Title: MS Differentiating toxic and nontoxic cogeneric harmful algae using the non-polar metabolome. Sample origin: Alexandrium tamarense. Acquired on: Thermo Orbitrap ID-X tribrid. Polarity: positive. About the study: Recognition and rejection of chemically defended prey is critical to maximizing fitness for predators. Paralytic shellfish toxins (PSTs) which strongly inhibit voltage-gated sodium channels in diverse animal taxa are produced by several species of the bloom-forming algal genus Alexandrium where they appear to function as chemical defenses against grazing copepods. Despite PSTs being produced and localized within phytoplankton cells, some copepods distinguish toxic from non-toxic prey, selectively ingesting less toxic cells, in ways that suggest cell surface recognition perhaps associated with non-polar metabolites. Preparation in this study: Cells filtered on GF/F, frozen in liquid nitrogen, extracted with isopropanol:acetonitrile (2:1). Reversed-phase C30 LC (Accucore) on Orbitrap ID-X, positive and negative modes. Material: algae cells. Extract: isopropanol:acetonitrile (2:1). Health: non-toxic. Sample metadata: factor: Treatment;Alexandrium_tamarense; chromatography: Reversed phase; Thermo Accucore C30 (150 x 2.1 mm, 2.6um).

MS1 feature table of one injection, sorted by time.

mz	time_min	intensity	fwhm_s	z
576.483	3.44	6.0e5	3	1
616.461	3.44	5.6e5	3	1
492.405	3.44	5.0e5	4	1
536.588	3.44	4.9e5	3	-
857.625	3.45	2.2e6	3	1
832.557	3.45	1.7e6	5	1
871.533	3.45	5.4e5	3	-
670.504	3.45	4.9e5	4	1
780.620	3.46	9.0e5	4	1
436.342	3.46	6.7e5	9	1
814.619	3.46	5.9e5	3	-
631.433	3.46	5.9e5	2	1
884.555	3.47	1.8e6	7	1
749.576	3.47	1.1e6	7	1
650.536	3.47	6.3e5	4	1
985.637	3.47	5.1e5	3	1
811.461	3.47	4.8e5	2	-
642.473	3.47	4.4e5	4	1
866.578	3.48	3.1e6	4	1
780.599	3.48	2.4e6	3	1
654.509	3.48	2.0e6	4	1
790.483	3.48	1.3e6	6	1
605.478	3.48	7.5e5	5	1
609.451	3.48	7.1e5	3	1
894.609	3.48	5.3e5	3	1
856.630	3.48	4.8e5	4	-
876.656	3.48	4.7e5	6	1
844.630	3.48	3.8e5	4	-
899.672	3.48	3.7e5	4	-
943.662	3.49	1.4e6	4	1
724.573	3.49	1.2e6	4	1
800.604	3.49	6.8e5	5	-
922.677	3.49	6.0e5	6	1
744.520	3.49	5.7e5	4	1
810.573	3.49	5.3e5	4	-
871.641	3.49	4.8e5	3	-
447.347	3.49	4.2e5	7	-
690.531	3.50	1.0e6	4	1
1164.723	3.50	8.7e5	4	1
624.463	3.50	6.0e5	4	1
1585.569	3.50	3.5e6	4	2
787.523	3.50	2.9e6	5	1
812.556	3.50	1.9e6	6	1
678.509	3.50	1.4e6	4	1
837.584	3.50	1.2e6	6	1
638.478	3.50	7.3e5	4	1
854.603	3.50	6.2e5	7	1
788.526	3.50	5.4e5	5	1
868.618	3.50	4.8e5	6	1
703.511	3.50	3.8e5	4	-
1568.041	3.51	2.8e6	4	1
523.472	3.51	6.6e5	4	1
852.635	3.51	4.8e5	3	1
789.479	3.52	2.8e6	6	-
766.547	3.52	1.3e6	3	-
952.688	3.52	8.9e5	5	1
1210.813	3.52	5.1e5	3	1
642.928	3.52	4.6e5	3	-
835.568	3.52	4.5e5	6	1
792.562	3.53	2.9e6	3	1
674.535	3.53	4.7e5	12	1
820.593	3.53	4.1e5	4	1
983.574	3.53	3.8e5	3	-
930.615	3.54	1.1e6	4	-
622.504	3.54	4.2e5	2	-
702.567	3.54	3.7e5	3	-
593.911	3.55	5.4e5	6	2
592.912	3.55	5.3e5	6	2
802.620	3.55	3.9e5	3	-
736.594	3.57	6.1e5	6	-
842.578	3.58	2.4e6	3	1
858.573	3.58	1.2e6	3	-
770.593	3.58	1.1e6	5	1
821.270	3.58	7.7e5	5	-
931.618	3.58	7.1e5	4	-
807.574	3.59	1.7e6	4	1
173.449	3.59	1.7e6	6	-
812.603	3.59	1.1e6	6	1
673.518	3.59	7.5e5	3	-
656.492	3.59	7.0e5	3	-
906.615	3.59	6.9e5	3	-
808.049	3.59	6.5e5	6	-
872.625	3.59	6.1e5	6	1
1099.639	3.59	5.9e5	4	-
809.038	3.59	5.3e5	5	-
203.780	3.59	3.7e5	6	-
392.288	3.60	5.1e5	14	-
490.447	3.61	3.5e6	5	1
173.448	3.61	1.7e6	4	-
518.478	3.61	5.5e5	6	-
906.518	3.61	6.2e5	3	-
750.528	3.61	6.0e5	4	-
905.515	3.61	5.8e5	4	-
700.551	3.61	5.7e5	3	-
560.525	3.61	4.8e5	4	-
907.558	3.62	1.0e6	4	1
883.533	3.62	8.9e5	4	1
1851.198	3.62	5.5e5	6	-
867.594	3.63	2.9e6	6	1
770.578	3.63	2.8e6	4	1
631.433	3.63	1.5e6	4	1
654.509	3.63	9.7e5	4	1
563.467	3.63	8.9e5	2	-
1499.062	3.63	5.9e5	3	-
774.549	3.64	3.1e6	4	1
618.513	3.64	2.5e6	4	1
553.390	3.64	1.8e6	4	1
1495.084	3.64	1.5e6	4	1
939.512	3.64	9.1e5	4	1
1478.083	3.64	7.6e5	2	-
936.587	3.64	6.4e5	5	1
602.478	3.64	4.2e5	3	-
1473.018	3.64	3.7e5	2	-
632.528	3.65	1.5e6	4	1
907.608	3.65	9.5e5	4	1
604.461	3.65	4.5e5	4	-
952.616	3.65	4.4e5	3	1
679.491	3.65	4.4e5	9	-
966.682	3.66	2.0e6	4	1
698.499	3.66	1.8e6	4	1
795.573	3.66	1.4e6	4	1
851.599	3.66	1.1e6	6	1
726.531	3.66	1.1e6	4	1
782.593	3.66	4.4e5	4	1
1036.618	3.66	4.0e5	3	1
657.449	3.67	1.7e6	4	1
768.578	3.67	1.0e6	4	1
680.525	3.68	1.6e6	4	1
786.624	3.68	5.8e5	4	1
892.593	3.68	5.2e5	4	1
423.431	3.68	5.1e5	7	-
740.604	3.68	4.4e5	5	1
702.567	3.68	4.3e5	8	1
624.462	3.68	4.1e5	4	-
664.494	3.69	1.4e6	4	1
940.687	3.69	6.5e5	9	1
411.431	3.69	5.9e5	4	1
492.405	3.69	5.6e5	7	-
849.583	3.69	5.0e5	6	-
686.572	3.69	4.6e5	4	1
700.588	3.69	4.0e5	3	1
800.604	3.70	3.1e6	3	-
692.567	3.70	8.3e5	4	1
478.389	3.70	8.3e5	8	1
659.467	3.70	6.1e5	4	1
956.630	3.70	4.1e5	4	1
692.525	3.70	3.9e5	4	1
865.638	3.71	1.2e6	4	1
436.342	3.71	1.2e6	8	-
640.588	3.71	8.3e5	4	1
1015.601	3.71	4.8e5	4	1
836.555	3.71	3.6e5	5	1
703.505	3.72	1.3e6	5	1
1339.908	3.72	9.3e5	4	1
697.423	3.72	6.9e5	4	1
688.491	3.72	4.8e5	4	-
863.626	3.72	4.3e5	4	1
858.645	3.73	2.1e6	9	1
924.692	3.73	1.2e6	7	1
798.588	3.73	3.2e6	6	1
1149.654	3.73	2.3e6	4	1
825.583	3.73	3.8e5	7	1
766.547	3.74	2.1e6	4	1
821.588	3.74	1.3e6	5	-
771.502	3.74	1.2e6	4	1
812.544	3.74	6.9e5	4	1
416.373	3.74	4.8e5	8	1
391.284	3.75	1.5e6	12	-
413.266	3.75	5.7e5	9	1
838.619	3.76	2.6e6	4	1
797.518	3.76	2.2e6	3	1
717.526	3.76	7.9e5	4	1
1044.668	3.76	5.7e5	4	1
820.593	3.76	4.2e5	4	-
656.525	3.77	2.1e6	3	1
922.677	3.77	5.1e5	4	1
636.520	3.77	3.9e5	4	-
655.505	3.77	3.9e5	2	-
937.586	3.78	7.4e5	2	1
907.558	3.78	4.7e5	3	-
932.631	3.79	3.5e6	4	1
824.592	3.79	1.4e6	9	-
842.650	3.79	1.3e6	3	1
834.564	3.79	1.0e6	3	1
611.467	3.79	9.2e5	4	-
1075.638	3.79	7.7e5	2	1
838.559	3.79	3.7e5	4	-
788.604	3.80	1.2e6	3	1
576.462	3.81	1.6e6	4	-
881.610	3.81	1.5e6	6	1
687.534	3.82	1.6e6	4	-
577.466	3.82	1.0e6	4	-
1612.695	3.82	7.1e5	3	-
1854.255	3.83	6.7e5	3	-
173.448	3.84	2.4e6	7	-
692.531	3.84	2.2e6	5	1
795.191	3.84	9.0e5	6	-
1851.191	3.84	8.7e5	5	-
670.508	3.84	8.4e5	4	-
200.277	3.84	6.2e5	5	-
